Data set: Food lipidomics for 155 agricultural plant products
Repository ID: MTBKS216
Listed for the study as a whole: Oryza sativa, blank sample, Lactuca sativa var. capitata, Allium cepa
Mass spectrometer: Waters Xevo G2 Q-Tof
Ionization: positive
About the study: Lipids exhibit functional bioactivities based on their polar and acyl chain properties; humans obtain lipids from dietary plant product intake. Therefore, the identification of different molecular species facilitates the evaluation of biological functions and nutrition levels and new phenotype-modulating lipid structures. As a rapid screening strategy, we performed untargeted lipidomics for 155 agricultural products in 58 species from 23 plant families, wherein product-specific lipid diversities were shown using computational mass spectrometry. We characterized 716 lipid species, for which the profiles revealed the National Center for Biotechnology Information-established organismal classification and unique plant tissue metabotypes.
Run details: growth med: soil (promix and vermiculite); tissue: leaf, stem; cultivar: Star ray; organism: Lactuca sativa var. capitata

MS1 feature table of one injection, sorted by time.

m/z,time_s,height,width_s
190.958,719,6.0e2,2
279.154,719,3.8e2,2
409.382,719,3.1e2,2
690.496,719,9.3e2,3
241.202,719,3.3e2,3
151.123,720,3.4e2,10
169.136,720,4.7e2,2
171.150,720,3.2e2,3
130.050,720,3.2e2,3
871.560,721,9.4e2,2
688.495,721,4.2e2,2
758.556,721,3.4e2,2
907.510,722,4.6e2,2
872.586,722,7.7e2,2
149.023,722,6.4e2,5
183.151,722,5.0e2,3
893.525,722,3.1e2,3
871.582,722,5.7e2,4
279.163,723,4.7e2,4
129.103,723,5.3e2,5
171.146,723,4.9e2,2
1365.281,723,4.7e2,2
691.515,723,3.6e2,3
147.929,723,8.5e2,3
169.133,723,6.2e2,8
695.458,723,5.6e2,5
782.563,723,4.2e2,3
893.539,723,3.9e2,3
188.959,724,8.7e2,9
409.390,724,4.6e2,3
392.293,724,4.2e2,4
575.495,724,3.4e2,4
712.501,724,5.1e2,3
872.567,724,5.1e2,2
207.159,724,3.5e2,2
199.175,725,3.0e2,2
391.281,725,1.5e3,7
149.931,725,1.2e3,22
170.129,726,1.2e3,4
871.573,726,6.8e2,7
893.554,726,5.5e2,1
710.466,726,4.3e2,2
188.955,726,8.7e2,3
691.509,726,5.6e2,1
695.453,726,3.4e2,4
716.507,726,3.0e2,3
199.168,727,3.3e2,5
167.032,727,3.0e2,3
147.932,727,1.2e3,11
171.147,727,4.1e2,1
129.103,727,3.0e2,2
392.289,728,3.5e2,3
139.121,728,3.2e2,4
125.106,728,5.1e2,1
391.286,729,1.2e3,3
536.424,729,4.3e2,2
207.164,729,3.2e2,3
573.488,729,4.2e2,2
688.483,729,3.8e2,4
155.117,729,3.3e2,2
167.033,730,6.3e2,4
758.563,730,3.9e2,2
714.510,730,9.4e2,2
712.492,730,5.0e2,3
673.469,730,3.2e2,2
188.960,731,8.4e2,4
536.441,731,5.7e2,3
392.279,731,4.9e2,2
169.138,731,4.6e2,2
756.538,731,4.2e2,1
948.910,731,5.1e2,1
169.135,731,4.7e2,3
190.966,731,4.6e2,3
427.379,731,3.7e2,3
183.150,731,3.2e2,3
871.554,731,9.1e2,2
949.920,732,3.4e2,1
129.104,732,3.4e2,7
695.457,732,4.1e2,3
871.594,732,4.4e2,3
169.128,732,3.9e2,2
696.466,732,3.3e2,2
188.957,732,7.8e2,2
125.107,732,5.0e2,2
171.151,732,4.0e2,4
241.204,733,6.6e2,1
712.485,733,4.8e2,1
690.522,733,5.2e2,2
188.961,733,8.2e2,2
536.434,734,4.8e2,2
692.518,734,3.7e2,2
892.545,734,3.3e2,2
575.495,734,3.1e2,2
147.928,734,6.4e2,3
712.493,734,8.6e2,1
695.455,735,4.2e2,2
409.384,735,3.3e2,2
338.337,735,3.9e2,2
756.555,735,3.4e2,3
871.558,736,4.8e2,2
759.568,736,3.0e2,2
688.497,736,3.9e2,3
871.574,736,6.8e2,6
170.129,737,9.4e2,11
1365.272,737,7.9e2,2
758.570,737,3.5e2,2
171.147,737,3.5e2,1
536.433,737,4.7e2,1
139.125,737,3.9e2,2
169.135,738,6.6e2,5
712.493,738,6.2e2,2
151.128,738,5.3e2,2
149.023,738,7.1e2,12
715.513,738,4.4e2,2
279.158,738,4.1e2,2
427.382,738,3.1e2,2
892.533,738,3.0e2,2
129.101,738,4.3e2,4
720.481,739,4.0e2,2
688.482,740,5.5e2,2
712.505,740,3.7e2,2
392.301,740,3.3e2,2
715.504,740,5.1e2,3
690.510,740,8.7e2,5
125.108,741,6.5e2,1
241.204,741,3.7e2,3
139.116,741,8.5e2,1
149.026,742,6.2e2,2
410.375,742,5.2e2,1
691.525,742,3.8e2,3
715.520,742,3.6e2,2
716.498,742,3.3e2,2
188.959,742,1.1e3,7
409.385,742,4.3e2,3
716.547,742,3.1e2,2
392.282,742,4.3e2,3
207.163,742,3.6e2,8
170.131,743,9.4e2,2
719.457,743,3.3e2,1
149.024,743,8.1e2,10
688.475,743,5.9e2,2
714.505,743,7.6e2,14
871.582,743,6.6e2,4
338.343,743,3.0e2,3
139.128,743,3.0e2,2
129.105,744,3.2e2,2
714.517,744,9.1e2,4
151.125,744,3.0e2,1
190.959,744,1.1e3,12
241.204,744,3.3e2,2
693.450,744,3.0e2,3
697.467,745,4.2e2,1
893.530,745,3.1e2,3
690.494,746,8.7e2,2
715.517,746,4.9e2,2
129.100,746,4.4e2,3
712.501,746,4.2e2,2
128.109,746,4.1e2,2
199.171,747,3.2e2,3
183.148,747,4.3e2,2
760.577,747,3.1e2,2
125.106,747,3.9e2,2
715.511,747,3.7e2,2
712.477,747,5.2e2,4
171.148,747,3.5e2,2
688.498,748,3.1e2,3
695.463,748,3.4e2,5
188.959,748,9.3e2,2
716.530,748,3.0e2,2
169.133,749,8.3e2,2
536.440,749,3.3e2,5
139.121,749,5.7e2,1
155.113,749,3.2e2,2
241.200,749,4.4e2,5
758.577,750,3.0e2,2
183.150,750,7.3e2,2
893.546,750,6.7e2,2
780.559,750,3.0e2,4
690.518,750,1.1e3,2
128.106,750,4.7e2,1
125.104,750,3.2e2,2
450.352,751,5.5e2,3
391.285,751,1.5e3,9
872.563,751,5.2e2,3
688.491,751,4.1e2,5
167.040,751,3.4e2,2
894.551,751,4.1e2,4
712.496,751,8.4e2,5
151.120,751,3.0e2,5
169.135,752,6.9e2,4
893.516,752,3.3e2,1
713.490,753,5.0e2,1
129.104,753,4.8e2,2
697.459,753,4.7e2,2
758.575,753,4.0e2,3
695.454,753,3.4e2,2
118.088,753,3.2e2,1
871.576,753,7.1e2,3
719.456,754,3.2e2,2
782.574,754,3.1e2,2
147.933,754,1.1e3,9
169.128,754,7.0e2,1
129.099,754,3.4e2,1
171.152,754,4.4e2,7
392.293,754,3.0e2,2
716.508,754,5.4e2,2
125.108,754,3.2e2,4
139.123,755,4.2e2,2
279.159,755,4.4e2,2
695.457,755,4.2e2,4
427.382,755,3.0e2,1
171.147,755,3.7e2,5
714.508,755,8.6e2,9
688.484,755,5.1e2,5
575.499,755,4.4e2,2
183.149,756,4.3e2,2
241.198,756,3.3e2,4
756.536,756,3.3e2,2
188.958,756,8.1e2,6
190.959,757,9.1e2,3
695.472,757,4.5e2,2
712.487,757,5.4e2,2
183.154,757,3.4e2,2
392.287,757,4.9e2,5
691.512,758,5.4e2,3
575.502,759,4.0e2,2
207.158,759,3.9e2,1
713.498,759,3.2e2,5
717.418,759,4.0e2,1
689.486,759,3.0e2,2
391.282,760,8.2e2,1
673.484,760,3.8e2,4
169.133,760,5.8e2,6
695.467,760,6.3e2,5
713.485,760,3.9e2,3
169.135,761,5.4e2,5
688.495,761,4.4e2,5
391.281,761,7.4e2,4
198.159,761,4.3e2,1
391.289,761,7.6e2,3
719.447,761,3.5e2,2
689.496,762,3.3e2,3
167.032,762,3.2e2,1
712.479,763,8.2e2,3
139.123,763,5.3e2,1
715.514,764,6.0e2,4
690.506,764,1.5e3,12
575.478,764,3.4e2,2
118.087,764,3.3e2,5
170.129,764,1.2e3,6
183.148,764,4.2e2,2
125.108,764,3.6e2,1
717.457,764,3.1e2,6
149.932,765,1.1e3,21
695.456,765,4.2e2,4
695.477,766,4.1e2,4
716.506,766,3.8e2,2
688.492,766,6.6e2,5
575.509,766,6.0e2,1
171.152,766,3.5e2,2
149.024,766,4.2e2,3
129.103,767,3.1e2,2
713.497,767,7.4e2,3
575.498,767,4.2e2,2
190.957,768,1.2e3,3
695.448,768,4.6e2,2
689.483,768,3.7e2,2
871.574,769,8.6e2,1
391.286,769,5.6e2,5
279.164,769,3.2e2,2
599.503,769,3.1e2,4
710.477,770,4.8e2,2
712.502,770,5.5e2,2
697.477,770,4.3e2,3
714.517,771,1.2e3,1
691.508,771,5.2e2,9
171.150,772,3.5e2,3
190.961,772,7.7e2,3
695.450,773,5.6e2,2
188.959,773,1.2e3,14
712.489,773,7.6e2,5
1276.373,773,3.8e2,3
690.530,774,4.5e2,2
715.518,775,7.0e2,1
186.046,775,6.0e2,5
715.497,776,4.1e2,2
1275.377,776,3.2e2,2
712.480,777,6.6e2,3
144.985,777,3.4e2,2
171.150,778,4.1e2,3
1276.718,778,3.2e2,5
186.044,778,5.6e2,2
1276.037,778,4.5e2,2
688.495,778,3.4e2,6
691.523,779,3.3e2,2
714.509,779,8.1e2,4
1275.691,779,3.8e2,2
188.960,779,9.0e2,2
1276.374,780,4.4e2,4
1276.740,780,3.8e2,2
170.129,781,3.7e2,2
171.147,781,3.6e2,3
147.931,782,1.1e3,11
167.010,782,5.6e2,1
128.107,783,4.9e2,2
103.955,783,3.5e2,2
1276.401,783,4.0e2,2
575.498,783,3.4e2,2
200.063,783,3.2e2,3
1275.424,784,3.8e2,2
186.044,784,5.4e2,3
200.059,784,4.7e2,8
170.130,785,5.2e2,6
1276.064,785,5.0e2,8
241.205,785,3.2e2,2
714.511,786,5.5e2,4
712.496,786,4.4e2,2
690.520,786,4.0e2,1
195.122,786,3.0e2,1
167.010,786,3.0e2,2
170.126,787,5.3e2,3
188.958,788,9.1e2,5
1275.718,789,3.4e2,2
1276.382,790,3.1e2,2
169.133,791,5.6e2,2
103.957,791,4.0e2,3
188.957,793,7.3e2,2
714.528,793,3.1e2,3
190.956,794,1.0e3,2
118.087,795,3.7e2,2
171.150,796,4.6e2,4
688.500,796,3.5e2,2
182.989,796,3.3e2,2
197.002,796,5.1e2,3
188.959,797,7.5e2,7
170.133,797,3.6e2,4
182.985,797,3.1e2,2
103.955,799,8.9e2,6
147.930,799,8.0e2,7
105.953,799,4.7e2,5
182.988,800,3.4e2,1
170.128,800,5.4e2,5
235.912,800,3.0e2,2
197.008,802,3.4e2,3
171.147,805,3.5e2,2
103.958,806,5.0e2,3
234.055,806,3.6e2,1
118.086,806,3.0e2,2
170.131,806,4.2e2,4
171.148,807,3.5e2,1
196.999,808,5.2e2,3
105.957,808,3.2e2,2
170.128,811,6.6e2,2
188.958,811,8.7e2,8
147.932,812,1.1e3,10
118.085,812,3.4e2,2
169.087,812,3.1e2,2
241.204,812,3.7e2,1
171.151,813,3.4e2,3
190.958,816,5.8e2,9
196.999,816,4.5e2,3
190.962,817,7.1e2,2
196.994,817,4.1e2,3
155.971,818,3.0e2,4
105.953,818,4.6e2,2
118.084,818,3.6e2,3
149.931,819,1.1e3,4
197.002,819,4.8e2,3
170.124,820,4.1e2,2
169.133,820,3.2e2,2
190.959,822,7.0e2,6
188.951,824,7.7e2,1
103.956,825,4.4e2,4
190.951,825,4.4e2,3
146.982,826,8.9e2,3
103.956,829,5.0e2,2
197.004,830,5.0e2,6
190.958,831,6.8e2,7
147.928,832,7.7e2,3
182.984,833,3.4e2,5
207.156,833,3.1e2,2
188.961,835,7.6e2,3
171.147,835,4.2e2,1
172.952,835,3.4e2,1
105.952,836,4.5e2,1
188.957,836,9.5e2,7
118.082,837,5.2e2,1
103.956,838,4.6e2,2
190.958,839,7.9e2,2
182.985,840,4.8e2,2
170.124,840,3.3e2,4
170.129,841,3.6e2,2
118.084,841,4.9e2,2
103.957,842,3.2e2,4
170.132,842,4.0e2,2
105.951,843,3.4e2,1
170.127,843,4.4e2,1
188.965,846,5.6e2,1
146.985,846,6.1e2,1
188.957,846,5.5e2,2
